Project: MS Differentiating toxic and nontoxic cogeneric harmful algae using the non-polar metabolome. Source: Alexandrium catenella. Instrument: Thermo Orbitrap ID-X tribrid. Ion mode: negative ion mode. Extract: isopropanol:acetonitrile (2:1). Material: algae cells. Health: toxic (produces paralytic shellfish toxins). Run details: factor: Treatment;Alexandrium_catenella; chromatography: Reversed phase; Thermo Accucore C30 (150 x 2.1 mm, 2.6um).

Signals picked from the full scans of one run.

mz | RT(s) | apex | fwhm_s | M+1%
713.402 | 152 | 8.9e4 | 8 | -
432.333 | 152 | 8.0e4 | 2 | -
772.454 | 153 | 3.6e5 | 4 | 61
874.569 | 153 | 2.8e5 | 4 | 57
521.328 | 153 | 2.6e5 | 4 | 31
655.442 | 153 | 2.0e5 | 4 | 30
847.594 | 153 | 1.4e5 | 3 | 65
308.998 | 153 | 1.3e5 | 12 | -
355.019 | 153 | 1.2e5 | 8 | -
471.312 | 153 | 1.2e5 | 3 | 28
194.989 | 153 | 1.1e5 | 8 | -
876.548 | 153 | 1.1e5 | 3 | -
1137.586 | 153 | 1.1e5 | 4 | 63
727.418 | 153 | 1.0e5 | 5 | -
699.386 | 153 | 1.0e5 | 8 | -
483.009 | 153 | 9.0e4 | 10 | -
569.022 | 153 | 8.8e4 | 7 | -
972.505 | 153 | 8.7e4 | 3 | -
803.495 | 153 | 7.9e4 | 7 | -
587.013 | 153 | 7.7e4 | 8 | -
655.396 | 154 | 2.9e5 | 5 | 42
1153.639 | 154 | 1.3e5 | 3 | 83
961.518 | 154 | 1.2e5 | 3 | -
801.501 | 154 | 7.7e4 | 2 | -
681.458 | 154 | 2.8e5 | 7 | -
666.495 | 154 | 1.6e5 | 5 | -
942.559 | 154 | 1.4e5 | 3 | -
685.434 | 154 | 1.3e5 | 6 | -
680.511 | 154 | 1.2e5 | 4 | -
327.254 | 154 | 1.1e5 | 2 | -
839.564 | 154 | 1.0e5 | 6 | -
682.490 | 154 | 8.2e4 | 2 | -
625.349 | 154 | 8.1e4 | 3 | -
891.467 | 154 | 7.7e4 | 9 | -
675.424 | 155 | 1.8e5 | 3 | 41
941.556 | 155 | 1.3e5 | 2 | -
703.443 | 155 | 1.3e5 | 6 | 71
696.506 | 155 | 1.2e5 | 6 | -
927.493 | 155 | 1.2e5 | 3 | 82
669.376 | 155 | 1.1e5 | 3 | -
